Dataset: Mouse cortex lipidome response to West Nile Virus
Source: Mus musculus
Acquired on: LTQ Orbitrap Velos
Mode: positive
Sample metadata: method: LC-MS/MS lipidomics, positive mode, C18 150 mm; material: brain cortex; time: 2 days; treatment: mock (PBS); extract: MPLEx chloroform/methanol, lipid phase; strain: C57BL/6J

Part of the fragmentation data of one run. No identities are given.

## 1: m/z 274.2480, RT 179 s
[
95.0626 / 11;
115.0829 / 11;
139.0573 / 79;
142.0698 / 100;
170.1845 / 13;
196.1116 / 77;
201.0465 / 24;
229.1072 / 23;
253.1817 / 13;
256.1324 / 13;
256.9940 / 10
]

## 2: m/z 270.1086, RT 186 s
[
136.0615 / 100;
137.0649 / 29;
138.0627 / 10;
138.0678 / 12;
170.8691 / 1;
171.0819 / 1;
175.1424 / 1;
190.1707 / 1;
270.1091 / 25
]

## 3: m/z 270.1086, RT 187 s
[
135.9618 / 100;
136.9548 / 52;
137.9833 / 26;
197.1255 / 1;
214.1159 / 1;
252.1518 / 8;
253.2722 / 2
]

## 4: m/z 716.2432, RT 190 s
[
268.0359 / 74;
429.3510 / 18;
449.1548 / 20;
455.3179 / 20;
530.6342 / 24;
562.7317 / 19;
652.2935 / 36;
653.2612 / 19;
671.7009 / 52;
689.0398 / 24;
697.7208 / 40;
698.4241 / 100;
699.4426 / 83;
706.8130 / 41
]

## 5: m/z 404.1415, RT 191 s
[
185.1100 / 16;
200.1812 / 14;
232.2462 / 17;
268.1139 / 70;
269.0450 / 47;
281.1736 / 14;
304.2579 / 15;
323.1688 / 17;
330.2181 / 15;
341.1079 / 58;
359.2063 / 24;
385.3184 / 29;
386.1781 / 100;
387.2979 / 63
]

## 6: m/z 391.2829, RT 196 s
[
113.0361 / 35;
148.9993 / 75;
167.0197 / 27;
199.1439 / 8;
259.0025 / 28;
261.1001 / 20;
275.1587 / 15;
279.0361 / 71;
303.1058 / 10;
355.1758 / 14;
373.1621 / 85;
374.1276 / 100;
382.1935 / 9;
391.2807 / 53
]

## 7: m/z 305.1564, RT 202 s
[
168.1982 / 8;
202.0245 / 13;
214.1281 / 20;
219.1422 / 10;
227.1958 / 13;
230.1890 / 8;
231.1152 / 10;
242.0346 / 9;
245.1027 / 100;
246.2017 / 47;
247.1458 / 22;
286.0586 / 12;
287.0900 / 79;
288.1252 / 91
]

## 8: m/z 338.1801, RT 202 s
[
104.9919 / 14;
106.8511 / 11;
113.1065 / 8;
114.9578 / 7;
124.8778 / 8;
174.0496 / 100;
221.1095 / 26;
255.0568 / 10;
306.1340 / 17;
320.2309 / 17
]

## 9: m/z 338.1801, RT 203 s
[
138.1835 / 35;
139.0832 / 38;
173.9911 / 15;
176.1534 / 21;
191.9809 / 77;
198.1480 / 83;
203.0305 / 99;
256.0441 / 100;
272.0313 / 17;
275.1914 / 55;
275.9396 / 49;
296.1648 / 33;
320.1357 / 37;
321.1642 / 69
]

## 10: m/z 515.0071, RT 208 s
[
339.3384 / 22;
383.3098 / 27;
433.0948 / 19;
452.2995 / 21;
452.9627 / 30;
456.6855 / 52;
471.0214 / 81;
471.9223 / 24;
482.3810 / 27;
484.0287 / 38;
497.0058 / 96;
498.1838 / 100;
499.0091 / 28;
506.4212 / 31
]

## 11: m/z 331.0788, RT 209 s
[
190.1740 / 6;
202.1138 / 5;
227.2066 / 7;
253.0156 / 100;
255.0536 / 46;
271.0356 / 17;
275.2639 / 6;
285.1456 / 7;
286.0206 / 11;
287.2112 / 25;
288.0479 / 7;
289.3551 / 6;
299.3269 / 5;
313.2145 / 38
]

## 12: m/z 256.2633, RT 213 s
[
138.0957 / 5;
141.1802 / 5;
163.0381 / 9;
164.1650 / 5;
172.1313 / 14;
193.1306 / 10;
210.1817 / 8;
220.1370 / 17;
221.1627 / 13;
226.0441 / 10;
237.0308 / 16;
238.1470 / 100;
239.0934 / 52;
239.8372 / 5
]
